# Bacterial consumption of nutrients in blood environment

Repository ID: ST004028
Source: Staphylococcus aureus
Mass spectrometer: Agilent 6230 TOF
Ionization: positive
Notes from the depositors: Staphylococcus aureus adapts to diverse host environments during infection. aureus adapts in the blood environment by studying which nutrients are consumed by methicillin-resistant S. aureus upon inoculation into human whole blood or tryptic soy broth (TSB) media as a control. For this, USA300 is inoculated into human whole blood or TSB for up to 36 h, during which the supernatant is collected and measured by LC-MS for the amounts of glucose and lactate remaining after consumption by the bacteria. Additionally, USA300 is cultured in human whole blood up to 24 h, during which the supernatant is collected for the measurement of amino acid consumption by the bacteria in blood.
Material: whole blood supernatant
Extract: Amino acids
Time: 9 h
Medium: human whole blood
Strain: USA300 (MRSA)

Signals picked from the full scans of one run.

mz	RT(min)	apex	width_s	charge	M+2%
320.202	1.09	3.1e4	7	-	-
788.523	1.09	2.2e4	6	-	-
324.293	1.09	2.1e4	12	-	-
259.199	1.10	2.9e4	9	-	-
325.220	1.10	2.8e4	8	-	-
401.268	1.10	1.9e4	6	-	-
287.231	1.10	1.9e4	5	-	-
396.327	1.12	3.9e4	8	-	-
463.243	1.12	3.6e4	6	-	-
169.087	1.12	3.0e4	10	-	-
728.481	1.12	2.9e4	6	-	-
289.255	1.12	2.3e4	6	-	-
526.271	1.12	1.9e4	6	-	-
352.323	1.12	1.8e4	7	-	-
349.264	1.14	3.7e4	7	-	-
244.195	1.14	3.6e4	8	-	-
508.413	1.14	3.0e4	4	-	-
230.180	1.14	2.6e4	11	-	-
284.295	1.14	2.5e4	13	-	-
229.197	1.14	2.4e4	9	-	-
213.151	1.14	2.4e4	7	-	-
125.097	1.14	2.2e4	9	-	-
342.329	1.14	1.7e4	7	-	-
211.204	1.14	1.7e4	8	-	-
881.366	1.14	1.2e4	16	-	-
206.087	1.15	3.9e4	6	-	-
326.310	1.15	3.7e4	9	-	-
204.127	1.15	3.3e4	8	-	-
350.318	1.15	3.0e4	6	-	-
328.299	1.15	2.8e4	7	-	-
348.283	1.15	2.5e4	6	-	-
169.118	1.15	2.1e4	7	-	-
169.157	1.15	2.0e4	7	-	-
155.108	1.15	2.0e4	8	-	-
266.233	1.15	1.8e4	7	-	-
159.144	1.15	1.7e4	8	-	-
155.140	1.15	1.4e4	4	-	-
615.317	1.17	3.9e4	8	1	-
291.218	1.17	3.6e4	10	-	-
473.335	1.17	3.1e4	10	-	-
452.193	1.17	2.9e4	10	-	-
349.170	1.17	2.5e4	7	-	-
480.222	1.17	2.3e4	4	-	-
358.280	1.17	2.1e4	4	-	-
141.127	1.17	2.1e4	9	-	-
482.405	1.17	1.9e4	11	-	-
141.091	1.17	1.9e4	13	-	-
226.182	1.17	1.9e4	4	-	-
448.286	1.17	1.8e4	7	-	-
157.127	1.17	1.7e4	14	-	-
380.339	1.17	1.7e4	21	-	-
457.350	1.17	1.7e4	17	-	-
430.311	1.17	1.3e4	4	-	-
529.347	1.17	1.2e4	5	-	-
617.333	1.19	3.9e4	8	1	-
347.164	1.19	2.9e4	5	-	-
340.130	1.19	2.4e4	6	-	-
185.156	1.19	2.2e4	6	-	-
140.116	1.19	2.1e4	8	-	-
641.241	1.19	2.0e4	6	-	-
115.039	1.19	2.0e4	8	-	-
458.384	1.19	1.8e4	25	-	-
466.116	1.19	1.6e4	10	-	-
521.286	1.19	1.6e4	5	-	-
624.339	1.19	1.4e4	51	-	-
482.278	1.20	3.0e4	26	-	-
166.093	1.20	2.8e4	9	-	-
673.314	1.20	1.5e4	8	-	-
192.137	1.20	1.4e4	4	-	-
161.134	1.22	3.2e4	37	-	-
93.091	1.22	3.1e4	38	-	-
179.161	1.22	2.6e4	38	-	-
165.146	1.22	2.5e4	34	-	-
189.204	1.22	2.4e4	7	-	-
87.088	1.22	2.0e4	19	-	-
305.170	1.22	1.9e4	38	-	-
237.001	1.22	1.7e4	12	-	-
128.111	1.22	1.6e4	15	-	-
151.121	1.22	1.5e4	27	-	-
186.147	1.22	1.3e4	10	-	-
138.087	1.22	1.1e4	8	-	-
144.983	1.24	3.2e4	9	-	-
172.127	1.24	2.3e4	9	-	-
99.082	1.24	2.0e4	12	-	-
98.096	1.24	1.9e4	20	-	-
441.215	1.24	1.7e4	17	-	-
598.276	1.24	1.2e4	28	-	-
252.976	1.24	1.1e4	10	-	-
789.369	1.24	1.1e4	395	-	-
664.331	1.25	3.3e4	5	-	-
726.463	1.25	2.1e4	21	1	-
234.085	1.25	1.8e4	8	-	-
685.436	1.25	1.6e4	16	-	-
322.191	1.25	1.5e4	14	-	-
146.981	1.25	1.5e4	4	-	-
186.109	1.25	1.4e4	8	-	-
379.199	1.25	1.2e4	7	-	-
222.129	1.25	1.1e4	8	-	-
234.138	1.25	1.1e4	6	-	-
561.235	1.25	1.1e4	18	-	-
312.233	1.27	3.3e4	8	-	-
210.118	1.27	2.9e4	10	-	-
365.189	1.27	2.1e4	12	-	-
193.099	1.27	1.9e4	7	-	-
199.131	1.27	1.5e4	4	-	-
227.172	1.27	1.5e4	14	-	-
400.140	1.27	1.5e4	17	-	-
267.154	1.27	1.4e4	6	-	-
660.314	1.27	1.4e4	29	-	-
426.202	1.27	1.2e4	7	-	-
474.124	1.27	1.1e4	4	-	-
721.496	1.27	1.0e4	15	-	-
104.103	1.27	9.7e3	6	-	-
592.268	1.29	3.7e4	8	-	-
589.337	1.29	3.0e4	5	-	-
670.251	1.29	2.4e4	9	-	-
648.289	1.29	2.2e4	7	-	-
249.059	1.29	1.7e4	9	-	-
561.407	1.29	1.6e4	6	-	-
541.237	1.29	1.4e4	26	-	-
483.270	1.29	1.3e4	7	-	-
479.289	1.29	1.1e4	4	-	-
134.082	1.30	3.3e4	4	-	-
172.124	1.30	3.0e4	5	-	-
718.352	1.30	1.8e4	39	-	-
175.168	1.30	1.4e4	16	-	-
176.057	1.30	1.2e4	6	-	-
466.326	1.32	2.7e4	11	-	-
90.059	1.32	2.2e4	15	-	-
152.143	1.32	2.2e4	13	-	-
485.252	1.32	1.9e4	9	-	-
515.419	1.32	1.6e4	11	-	-
354.133	1.32	1.6e4	14	-	-
792.341	1.32	1.5e4	5	-	-
475.174	1.32	1.4e4	5	-	-
556.280	1.32	1.1e4	35	-	-
411.183	1.34	2.5e4	14	-	-
553.375	1.34	2.5e4	16	1	-
277.124	1.34	2.4e4	6	-	-
127.052	1.34	1.9e4	14	-	-
499.208	1.34	1.8e4	8	-	-
443.228	1.34	9.1e3	5	-	-
342.208	1.35	3.9e4	8	-	-
364.191	1.35	3.6e4	6	-	-
301.181	1.35	3.2e4	9	-	-
523.210	1.35	2.4e4	7	-	-
394.169	1.35	2.3e4	5	-	-
501.220	1.35	2.0e4	10	-	-
406.332	1.35	1.7e4	25	-	-
284.164	1.35	1.6e4	5	-	-
451.195	1.35	1.2e4	7	-	-
358.171	1.37	2.7e4	5	-	-
372.182	1.37	2.2e4	8	-	-
155.052	1.37	2.2e4	20	-	-
645.323	1.37	1.9e4	6	-	-
81.988	1.37	1.8e4	13	-	-
246.140	1.37	1.6e4	9	-	-
448.262	1.37	1.6e4	11	-	-
429.217	1.37	1.4e4	11	-	-
661.308	1.37	9.5e3	6	-	-
56.051	1.37	8.4e3	5	-	-
490.230	1.37	7.9e3	8	-	-
148.062	1.39	3.0e4	15	-	-
879.642	1.39	2.8e4	6	1	-
286.156	1.39	1.8e4	8	-	-
328.187	1.39	1.5e4	5	-	-
99.002	1.39	1.2e4	4	-	-
202.115	1.39	1.1e4	7	-	-
274.167	1.39	9.0e3	5	-	-
614.148	1.39	7.2e3	5	-	-
126.100	1.39	7.0e3	4	-	-
252.176	1.40	3.4e4	16	-	-
270.151	1.40	2.7e4	6	-	-
185.132	1.40	1.7e4	6	-	-
140.081	1.40	1.6e4	12	-	-
193.150	1.40	1.4e4	16	-	-
558.293	1.40	9.8e3	6	-	-
108.106	1.40	8.8e3	8	-	-
80.948	1.40	8.5e3	5	-	-
215.133	1.42	2.4e4	8	-	-
71.050	1.42	2.1e4	37	-	-
536.311	1.42	1.2e4	19	-	-
149.121	1.44	3.1e4	25	-	-
314.176	1.44	1.5e4	18	-	-
385.350	1.44	1.5e4	13	-	-
266.136	1.44	9.3e3	4	-	-
253.173	1.44	8.1e3	6	-	-
565.572	1.45	1.9e4	32	1	-
476.331	1.45	1.6e4	8	-	-
460.301	1.45	7.9e3	4	-	-
588.334	1.45	7.7e3	9	-	-
199.181	1.47	3.0e4	30	-	-
559.520	1.47	2.5e4	22	1	-
216.197	1.47	2.2e4	11	-	-
198.135	1.47	2.0e4	6	-	-
350.329	1.47	1.8e4	31	-	-
317.142	1.47	1.6e4	4	-	-
694.721	1.47	1.5e4	9	-	-
256.273	1.47	1.4e4	10	-	-
430.244	1.47	1.4e4	25	-	-
